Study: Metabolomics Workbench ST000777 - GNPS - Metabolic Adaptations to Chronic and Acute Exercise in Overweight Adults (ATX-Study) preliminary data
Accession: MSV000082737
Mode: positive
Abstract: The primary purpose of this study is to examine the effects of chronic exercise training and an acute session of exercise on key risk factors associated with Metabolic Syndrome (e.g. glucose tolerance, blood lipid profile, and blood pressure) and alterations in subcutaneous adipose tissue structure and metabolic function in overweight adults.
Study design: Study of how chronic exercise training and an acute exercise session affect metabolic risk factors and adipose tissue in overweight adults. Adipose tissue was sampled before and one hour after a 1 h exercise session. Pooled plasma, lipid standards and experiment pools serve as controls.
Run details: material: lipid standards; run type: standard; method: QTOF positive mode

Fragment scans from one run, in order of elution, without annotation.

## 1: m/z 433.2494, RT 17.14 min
(107.9657;496) | (252.9096;253) | (263.0494;999) | (268.9687;489) | (268.9987;391) | (294.9193;341) | (310.8916;280) | (311.0161;280) | (312.9200;281) | (328.9847;361) | (345.0575;295) | (347.9594;964) | (350.9894;707) | (354.9453;449) | (372.8875;537) | (372.9148;537) | (373.0074;576) | (389.0485;353)

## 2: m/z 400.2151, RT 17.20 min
(88.1137;273) | (209.1150;51) | (235.9449;44) | (256.9655;45) | (257.9707;137) | (271.1544;630) | (336.9804;52) | (339.9743;372) | (340.0082;26) | (383.2794;999) | (400.2173;347)

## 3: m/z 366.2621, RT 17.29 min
(88.1126;386) | (201.0451;107) | (204.0559;37) | (223.1076;39) | (242.9262;31) | (244.8841;32) | (262.0055;40) | (263.0184;39) | (265.1710;24) | (279.0937;999) | (305.9438;38) | (306.0223;44) | (324.2056;21)

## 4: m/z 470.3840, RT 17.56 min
(88.1135;230) | (385.1852;44) | (410.0132;45) | (470.3833;999)

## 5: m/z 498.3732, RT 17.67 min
(88.1131;244) | (263.0504;84) | (344.9341;193) | (372.9737;462) | (413.2701;550) | (498.3776;999)

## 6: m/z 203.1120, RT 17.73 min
(82.9979;526) | (101.0076;519) | (102.0933;70) | (143.0207;227) | (143.0545;999) | (161.9752;110) | (203.1124;564)

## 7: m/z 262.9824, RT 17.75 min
(82.9998;37) | (101.0102;61) | (101.9469;17) | (104.9944;298) | (105.0303;24) | (132.1375;149) | (143.0220;76) | (143.0542;203) | (146.1572;28) | (157.0535;14) | (162.0021;15) | (180.9763;135) | (203.0375;45) | (203.0774;262) | (203.1130;443) | (262.9826;999)

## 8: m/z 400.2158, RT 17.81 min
(74.0949;28) | (88.1133;353) | (121.0644;130) | (165.0904;34) | (234.8928;140) | (256.9648;21) | (271.1518;571) | (271.1702;97) | (321.9000;47) | (327.2090;107) | (339.9781;211) | (383.2639;250) | (383.2807;999) | (400.2155;615)

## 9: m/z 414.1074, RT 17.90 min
(88.1127;999) | (102.1315;36) | (414.1130;752)

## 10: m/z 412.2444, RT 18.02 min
(100.1110;999) | (247.9600;393) | (291.9544;213) | (291.9701;107) | (351.9222;117) | (352.0480;468) | (367.9406;479)

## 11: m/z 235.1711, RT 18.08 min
(54.9885;104) | (98.9821;243) | (114.9215;187) | (174.9433;46) | (176.8823;402) | (216.9516;463) | (235.1686;999)

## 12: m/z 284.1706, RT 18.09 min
(88.1167;251) | (102.9689;244) | (103.9753;55) | (133.0797;31) | (164.0283;103) | (239.1471;999) | (267.1484;604)

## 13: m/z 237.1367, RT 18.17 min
(54.9855;77) | (98.9769;831) | (135.9298;30) | (158.9947;252) | (159.0322;999) | (219.0615;64)

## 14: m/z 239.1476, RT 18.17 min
(59.0513;200) | (152.9122;645) | (163.0714;999)

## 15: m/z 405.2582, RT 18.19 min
(194.9201;195) | (212.9758;96) | (238.9174;501) | (241.0157;229) | (256.9643;966) | (257.0068;53) | (267.0534;80) | (280.9664;55) | (282.9311;55) | (282.9774;145) | (322.9899;59) | (323.0064;88) | (344.8872;122) | (345.0051;213) | (345.0248;91) | (345.0474;244) | (360.9516;125) | (405.2556;999)

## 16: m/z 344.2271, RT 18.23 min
(98.9845;437) | (152.0624;77) | (153.0718;75) | (174.9924;331) | (215.0257;59) | (233.0307;25) | (250.9973;359) | (283.9717;37) | (327.0069;937) | (327.0788;999) | (327.1057;50) | (327.1998;125) | (344.2313;210)

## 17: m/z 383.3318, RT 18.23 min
(130.9323;286) | (154.9322;61) | (172.9781;108) | (174.9188;100) | (174.9314;87) | (180.9800;58) | (202.9727;81) | (216.9639;59) | (218.9458;282) | (242.9880;95) | (256.9671;152) | (257.0010;102) | (260.9961;70) | (262.9477;123) | (263.0236;94) | (322.9940;999) | (339.0113;133) | (383.3322;643)

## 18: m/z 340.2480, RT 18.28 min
(73.0289;248) | (98.9761;445) | (99.9806;166) | (158.9839;84) | (159.0007;459) | (159.0338;84) | (159.9968;126) | (173.9770;175) | (174.9333;175) | (211.0994;999) | (214.9474;97) | (218.9482;147) | (220.9231;197) | (240.9702;154) | (256.9652;345) | (257.9651;386) | (321.9658;238) | (323.1788;179)

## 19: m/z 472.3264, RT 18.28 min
(57.0725;18) | (133.0857;9) | (165.0876;18) | (315.1733;123) | (315.1851;108) | (343.1736;39) | (427.2990;39) | (427.3159;50) | (472.3260;999)

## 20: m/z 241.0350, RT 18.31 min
(180.9761;999) | (181.0083;53) | (224.1221;59) | (241.0390;243)

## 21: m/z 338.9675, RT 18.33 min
(98.9748;116) | (158.9928;78) | (159.0266;98) | (180.9803;63) | (219.0201;46) | (219.0529;206) | (219.0968;92) | (256.9664;584) | (279.0742;104) | (279.1091;78) | (279.1426;52) | (338.9673;999)

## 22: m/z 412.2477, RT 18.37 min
(83.0887;42) | (88.1144;87) | (100.1115;361) | (245.9348;48) | (246.0056;48) | (263.9896;75) | (272.8873;38) | (274.9354;280) | (289.9163;79) | (298.9532;106) | (307.9183;162) | (333.8948;84) | (351.9030;144) | (351.9247;144) | (351.9472;115) | (351.9816;231) | (352.0134;58) | (412.2503;999)

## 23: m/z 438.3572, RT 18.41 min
(88.1125;71) | (100.1108;71) | (256.9654;999) | (257.9698;857) | (273.9972;62) | (275.9761;47) | (290.0265;48) | (316.9833;168) | (317.0203;177) | (317.9870;101) | (318.0051;51) | (318.0265;286) | (377.0518;92) | (377.9431;73) | (378.0117;37) | (378.0296;55) | (378.0507;37) | (378.0877;73)

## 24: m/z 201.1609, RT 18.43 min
(54.9889;89) | (59.9357;233) | (72.0827;34) | (88.1118;113) | (98.9762;999) | (99.9782;361) | (100.9595;202) | (118.9384;88) | (140.0003;48) | (141.0029;119) | (141.0355;215) | (159.9685;622) | (201.1584;598)

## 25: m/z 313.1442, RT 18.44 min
(65.0414;78) | (91.0535;418) | (91.0587;93) | (149.0236;999) | (184.1123;88) | (205.0829;371) | (271.9410;80)

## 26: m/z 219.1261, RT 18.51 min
(54.9881;91) | (54.9971;43) | (71.9528;26) | (98.9764;999) | (158.9978;201) | (159.0324;467)

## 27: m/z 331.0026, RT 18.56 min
(80.9741;154) | (88.1157;120) | (91.0565;285) | (92.0560;82) | (98.9841;999) | (149.0228;156) | (150.0302;262) | (174.9930;424) | (176.9861;57) | (176.9957;313) | (206.0895;184) | (228.8519;291) | (252.9958;646) | (254.9964;546) | (270.9128;141) | (312.9215;454) | (314.1347;227) | (314.1476;530)

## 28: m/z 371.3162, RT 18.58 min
(59.0644;999) | (88.1131;335) | (98.9740;203) | (129.0540;579) | (154.9313;190) | (204.9780;292) | (205.9467;146) | (206.9373;220) | (216.9309;601) | (222.9989;342) | (232.9066;156) | (250.8595;161) | (292.8844;262) | (310.9384;360) | (311.0304;180) | (311.1624;360) | (354.1773;384) | (371.3135;491)

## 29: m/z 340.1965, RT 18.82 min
(98.9765;489) | (158.9982;128) | (211.0961;640) | (211.1127;148) | (219.0558;201) | (256.9581;163) | (256.9683;244) | (257.9655;816) | (340.1928;999)

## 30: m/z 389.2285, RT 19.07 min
(59.0618;535) | (178.9507;762) | (214.9576;371) | (222.9351;755) | (222.9594;283) | (225.0412;475) | (263.0179;462) | (268.8957;208) | (284.9738;214) | (310.8926;335) | (310.9287;223) | (316.8978;225) | (326.9128;229) | (344.9628;235) | (344.9838;235) | (345.0047;235) | (345.0225;999) | (347.2169;354)

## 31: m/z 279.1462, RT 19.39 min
(54.9891;34) | (98.9760;999) | (149.0234;92) | (158.9961;625) | (159.0322;759) | (201.0446;150) | (205.0862;20) | (219.0170;74) | (219.0541;315) | (219.0898;274) | (279.1491;24)

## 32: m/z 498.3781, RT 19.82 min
(88.1122;83) | (344.9314;45) | (344.9490;120) | (372.9736;999) | (498.3795;650)

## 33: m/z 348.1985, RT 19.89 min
(98.9850;396) | (113.0586;80) | (174.9897;111) | (176.9890;227) | (252.9995;276) | (254.9930;130) | (276.8917;79) | (294.9122;38) | (331.0036;999) | (348.2007;78)
